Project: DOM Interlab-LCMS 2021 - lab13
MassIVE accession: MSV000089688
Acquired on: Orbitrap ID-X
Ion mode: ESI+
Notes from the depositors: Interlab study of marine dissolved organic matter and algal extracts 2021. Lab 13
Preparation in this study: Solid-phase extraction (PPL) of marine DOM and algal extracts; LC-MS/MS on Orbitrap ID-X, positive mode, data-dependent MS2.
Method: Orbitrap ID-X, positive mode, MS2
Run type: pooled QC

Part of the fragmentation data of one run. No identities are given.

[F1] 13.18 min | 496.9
strong (>30%): 89.1 133.2 283.5
medium (5-30%): 103.1 173.5 177.3 195.3 197.4 284.5 297.4 479.9 496.9
weak (<5%): 87.1 121.1 130.2 134.2 146.8 163.3 178.3 182.0 209.8 239.4 242.0 298.5 436.4 453.8 479.8 496.9

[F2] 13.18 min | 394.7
strong (>30%): 89.1 133.2 195.3
medium (5-30%): 71.2 85.2 130.2 151.2 177.3 196.3 377.7
weak (<5%): 90.2 107.2 134.2 173.5 173.5 227.4 378.7 394.7

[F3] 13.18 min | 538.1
strong (>30%): 281.6 282.6 299.6 538.1
medium (5-30%): 283.6 300.6
weak (<5%): 173.5 520.0

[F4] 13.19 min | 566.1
strong (>30%): 281.6 282.6 299.6 309.6 310.6 327.7 566.1
medium (5-30%): 283.6 300.6 311.6 328.7
weak (<5%): 83.0 102.7 131.4 146.8 146.9 173.5 196.4 232.0 352.3 369.8 548.1 549.1

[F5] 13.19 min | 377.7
strong (>30%): 71.2 89.1 133.2 195.3
medium (5-30%): 85.2 130.2 137.2 149.2 151.2 173.5 173.5 177.3 196.3 337.4 377.7
weak (<5%): 79.1 90.2 107.2 118.0 302.0 363.6

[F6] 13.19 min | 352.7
strong (>30%): 81.2 95.2 173.5 335.6 352.7
medium (5-30%): 67.1 69.1 83.2 89.1 109.2 123.2 135.3 137.3 151.2 153.9 195.3 195.9 249.3 317.6 336.6

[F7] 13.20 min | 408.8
strong (>30%): 89.1 195.3
medium (5-30%): 71.2 87.1 133.2 151.2 163.3 177.3 196.3 197.4 209.3
weak (<5%): 81.1 85.2 91.1 103.1 107.2 130.2 134.2 141.0 146.8 146.9 191.3 263.9 271.9 363.7 391.7 391.7 408.7

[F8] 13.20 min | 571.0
strong (>30%): 89.1 133.2 371.6
medium (5-30%): 90.2 130.2 134.2 177.3 283.5 327.5 372.6 571.0
weak (<5%): 87.1 131.2 178.3 221.4 239.4 265.4 554.0 555.0

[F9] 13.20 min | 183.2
strong (>30%): 60.0 114.1 119.1 142.1
medium (5-30%): 57.0 73.0 101.1 129.1 132.1 142.1 155.1 173.5
weak (<5%): 82.0 91.0 98.1 101.2 101.3 107.0 118.1 141.1 141.7 142.3 152.7 156.6 160.1 173.5 183.2 183.4

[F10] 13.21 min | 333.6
strong (>30%): 71.2 85.2 89.1 151.2
medium (5-30%): 133.2 293.3 333.6
weak (<5%): 69.1 74.0 77.9 87.6 93.2 107.2 121.0 133.7 146.9 152.3 155.4 173.5 176.1 251.3 254.6 254.8 260.6 269.1 292.2 315.0

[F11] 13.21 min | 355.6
strong (>30%): 355.6
medium (5-30%): 173.5 173.5 309.2 332.2
weak (<5%): 81.4 84.5 95.4 98.3 103.7 117.4 145.0 188.4 219.1 310.2 310.6 338.7 355.6 355.8

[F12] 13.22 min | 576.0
strong (>30%): 576.0
medium (5-30%): 173.5
weak (<5%): 75.5 109.4 130.5 131.4 168.2 191.9 195.3 267.2 272.7 329.7 413.7

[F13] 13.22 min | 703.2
strong (>30%): 89.1 133.2 177.3 503.8 703.2
medium (5-30%): 87.1 130.2 173.5 283.5 504.8
weak (<5%): 90.2 117.2 131.2 134.2 175.3 178.3 221.4 309.5 327.5 415.7 459.7 503.8 503.8 686.2 687.2

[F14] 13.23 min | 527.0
strong (>30%): 89.1 133.2 327.5
medium (5-30%): 130.2 177.3 328.5 527.0
weak (<5%): 87.1 90.2 134.2 173.5 173.5 178.3 195.3 221.4 239.4 283.5 509.9 510.9

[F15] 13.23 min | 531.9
strong (>30%): 531.9
medium (5-30%): 173.5 532.0
weak (<5%): 73.6 79.2 79.7 89.1 94.9 104.8 105.6 119.4 127.3 132.3 173.5 227.4 275.6 291.2 528.6

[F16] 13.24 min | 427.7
strong (>30%): 427.7
medium (5-30%): 167.3 173.5 315.4
weak (<5%): 71.2 72.5 79.7 101.2 105.1 110.8 119.0 127.7 129.4 133.2 146.4 153.2 165.6 231.3 270.9 278.1 301.4 309.6 319.9 329.4

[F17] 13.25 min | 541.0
strong (>30%): 89.1 133.2 327.5 328.5
medium (5-30%): 87.1 90.2 98.9 101.2 102.9 108.1 134.2 146.8 146.9 173.5 173.5 177.3 195.3 197.9 239.4 283.5 329.5 336.7 353.8 371.6 376.1 499.0 524.9 525.9

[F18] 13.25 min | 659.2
strong (>30%): 89.1 133.2 459.7 659.2
medium (5-30%): 87.1 130.2 134.2 177.3 221.4 460.7
weak (<5%): 90.2 131.2 173.5 173.5 175.3 283.5 309.5 327.5 371.6 415.7 642.1 643.1

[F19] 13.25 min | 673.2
strong (>30%): 89.1 133.2 459.7 673.2
medium (5-30%): 87.1 97.5 105.4 120.3 131.2 134.2 173.5 173.5 173.5 177.3 185.9 195.4 221.4 242.5 312.1 317.7 342.8 371.6 445.1 460.7 537.5 656.2

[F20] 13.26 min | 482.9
strong (>30%): 89.1 133.2 283.5
medium (5-30%): 130.2 177.3 284.5 482.9
weak (<5%): 87.1 90.2 134.2 151.2 173.5 178.3 195.3 221.4 239.4 465.8 466.8

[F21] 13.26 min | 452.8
strong (>30%): 89.1 133.2 239.4
medium (5-30%): 151.2 177.3 240.4 253.4 452.8
weak (<5%): 87.1 103.1 134.2 145.3 155.2 173.5 195.3 197.4 207.3 317.5 421.8 435.8 435.8 453.0

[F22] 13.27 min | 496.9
strong (>30%): 89.1 133.2 173.5 283.5 284.5
medium (5-30%): 87.1 90.2 97.2 103.1 130.2 134.2 177.3 195.3 327.5 480.9 481.8
weak (<5%): 114.9 209.6 222.2 253.9 323.2 326.5 388.5 388.9 445.2

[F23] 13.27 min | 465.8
strong (>30%): 89.1 133.2 239.4 283.5
medium (5-30%): 87.1 130.2 173.5 173.5 177.3 182.3 195.3 211.4 284.5 285.1 465.7
weak (<5%): 67.1 71.2 81.0 135.2 153.1 160.9 167.2 170.8 194.2 262.4 410.8

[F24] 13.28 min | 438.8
strong (>30%): 89.1 133.2 239.4
medium (5-30%): 177.3 240.4
weak (<5%): 90.2 130.2 134.2 151.2 195.3 421.8

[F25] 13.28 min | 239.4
strong (>30%): 89.1 133.2
medium (5-30%): 173.5 239.4
weak (<5%): 69.3 69.9 71.1 79.5 83.3 130.2 177.3 178.1 223.8

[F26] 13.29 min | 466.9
strong (>30%): 89.1 133.2 239.4 466.8 466.9
medium (5-30%): 74.5 99.7 111.2 130.2 173.5 177.3 195.3 211.4 230.2 240.4 255.5 283.5 284.5 323.6 444.0 457.9 466.8 466.8 467.0
weak (<5%): 97.9 137.1 141.1

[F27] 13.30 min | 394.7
strong (>30%): 89.1 133.2 195.3 196.3
medium (5-30%): 90.2 130.2 134.2 151.2 177.3 197.3
weak (<5%): 71.2 107.2 131.2 152.3 173.5 178.3 378.7

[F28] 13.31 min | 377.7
strong (>30%): 89.1 133.2 195.3
medium (5-30%): 107.2 130.2 151.2 177.3 196.3
weak (<5%): 71.2 85.2 87.1 90.2 134.2 173.5 173.5 336.5

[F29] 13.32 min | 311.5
strong (>30%): 135.2 161.3 311.5
medium (5-30%): 177.2
weak (<5%): 69.1 105.1 109.2 136.2 147.2 162.3 173.5 203.3 255.4 270.5

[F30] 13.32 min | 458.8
strong (>30%): 308.6
medium (5-30%): 309.6 458.8
weak (<5%): 173.5 194.3 308.6 417.6 458.8

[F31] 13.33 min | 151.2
strong (>30%): 89.1
medium (5-30%): 87.1 89.6 98.6 110.1 114.1 130.2 151.2 151.3 151.3
weak (<5%): 78.1 80.0 104.3 110.2 133.2 136.2

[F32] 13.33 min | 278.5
strong (>30%): 151.2 166.3 219.3 278.5
weak (<5%): 57.4 66.5 68.6 74.1 79.7 107.9 118.0 122.2 150.2 165.3 167.3 173.2 173.5 201.2 212.4 242.3 275.5

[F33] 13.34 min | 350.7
strong (>30%): 89.1 151.2
medium (5-30%): 130.2 133.2 152.3
weak (<5%): 71.2 85.2 90.2 107.2 173.5 333.6

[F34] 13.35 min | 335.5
strong (>30%): 335.5
medium (5-30%): 81.0 89.1 91.1 151.2 173.5 173.5 185.1 279.4 295.3
weak (<5%): 81.2 132.0 133.2 139.8 159.5 173.6 175.2 176.3 191.5 195.3 218.2 233.5 251.8 278.3 310.9

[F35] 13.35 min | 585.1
strong (>30%): 89.1 133.2 177.3 371.6 373.6
medium (5-30%): 74.8 76.8 81.0 84.6 85.7 90.5 106.1 107.9 116.9 146.8 173.5 173.5 178.3 224.9 359.7 372.6 512.4

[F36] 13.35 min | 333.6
strong (>30%): 89.1 151.2
medium (5-30%): 71.2 85.2 107.2 130.2 133.2 173.5
weak (<5%): 60.0 69.1 69.6 77.8 90.2 95.0 98.1 104.0 119.5 130.1 152.3 165.2 173.5 182.2 185.1 280.9 287.2 333.7

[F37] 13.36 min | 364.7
strong (>30%): 89.1 151.2
medium (5-30%): 71.2 73.1 133.2 173.5
weak (<5%): 75.6 85.1 85.2 87.4 128.9 134.2 152.3 159.1 159.1 163.2 176.6 185.9 187.0 195.3 197.4 212.7 313.7 319.6 323.6 342.9

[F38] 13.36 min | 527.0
strong (>30%): 89.1 133.2 327.5
medium (5-30%): 130.2 134.2 173.5 177.3 239.4 283.5 328.5 509.9 527.0
weak (<5%): 71.2 87.1 90.2 178.3 195.3 221.4 510.9

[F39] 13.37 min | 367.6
strong (>30%): 367.6
medium (5-30%): 81.0 89.1 91.1 101.2 146.8 146.8 146.9 146.9 149.2 173.5 174.1 175.2 177.1 223.3 245.5 311.5 313.9 327.4 334.1 337.5 352.6
weak (<5%): 67.3 69.1 79.9 81.9 113.4 126.7

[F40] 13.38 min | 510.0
strong (>30%): 89.1 133.2 253.5 254.5 271.5 281.6 282.6 283.5 285.4 299.6 341.5 510.0
medium (5-30%): 146.8 146.9 173.5 255.5 255.5 283.6 327.5 358.4 454.7 463.7 465.8
weak (<5%): 121.0 152.1 180.9

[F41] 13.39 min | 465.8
strong (>30%): 89.1 133.2 239.4 283.5
medium (5-30%): 87.1 130.2 151.2 173.5 173.5 177.3 195.3 211.4 255.5
weak (<5%): 119.7 123.0 136.1 137.3 171.3 349.1 421.8 436.3

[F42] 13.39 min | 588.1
strong (>30%): 173.5 588.1
medium (5-30%): 89.1 133.2 173.5 173.6 283.5 588.1
weak (<5%): 89.9 111.1 119.8 159.0 170.2 234.3 293.1 404.2 442.0

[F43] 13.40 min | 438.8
strong (>30%): 89.1 133.2 239.4
medium (5-30%): 177.3 240.4 421.8
weak (<5%): 90.2 130.2 134.2 151.2 195.3 422.8 438.8

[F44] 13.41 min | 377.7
strong (>30%): 89.1 133.2 195.3
medium (5-30%): 107.2 130.2 151.2 177.3 196.3
weak (<5%): 71.2 85.2 87.1 90.2 134.2 173.5 332.6 377.6

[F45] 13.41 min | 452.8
strong (>30%): 89.1 133.2 239.4
medium (5-30%): 151.2 177.3 240.4
weak (<5%): 71.2 87.1 103.1 134.2 155.2 163.3 173.5 195.3 197.4 253.4 317.5 435.8 435.8 436.8 452.8

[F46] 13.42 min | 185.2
strong (>30%): 117.1 118.1 121.1 140.1 141.1 144.1
medium (5-30%): 59.0 60.0 62.0 70.0 85.0 99.1 100.1 103.1 103.8 117.7 118.2 121.1 122.1 144.1 146.8 146.9 153.1 172.5 173.5 185.2
weak (<5%): 53.7 116.1

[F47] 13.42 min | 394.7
strong (>30%): 89.1 133.2 195.3
medium (5-30%): 130.2 151.2 177.3 196.3
weak (<5%): 71.2 85.2 90.2 107.2 134.2 173.5 377.7

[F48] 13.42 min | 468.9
strong (>30%): 89.1 133.2 283.5
medium (5-30%): 177.3 239.4 284.5 451.8 468.9
weak (<5%): 71.2 81.2 85.2 87.1 90.2 95.2 109.2 130.2 134.2 195.3 427.7 452.8 468.9

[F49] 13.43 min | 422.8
strong (>30%): 89.1 127.2 133.2 195.3 255.5
medium (5-30%): 71.2 87.1 90.2 113.2 149.2 173.5 177.3 209.3 211.4 239.4 240.4 256.5 377.7 381.7 422.8
weak (<5%): 67.1 124.9 260.8 373.9

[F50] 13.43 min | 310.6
strong (>30%): 135.2 161.3 270.5 310.6
medium (5-30%): 69.1 71.2 81.2 83.2 97.2 109.2 146.8 146.9 173.5 177.2 275.5 310.5 310.6
weak (<5%): 59.1 59.1 80.0 95.2 146.8 146.9 293.6

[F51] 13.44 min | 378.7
strong (>30%): 89.1 133.2 173.5 195.3 196.3 338.7
medium (5-30%): 69.1 73.1 90.2 107.2 130.2 134.2 151.2 177.3 232.3 250.3 321.6 332.6 378.7 378.7
weak (<5%): 81.0 91.1 102.9 130.1 145.1 151.9 235.1 371.2
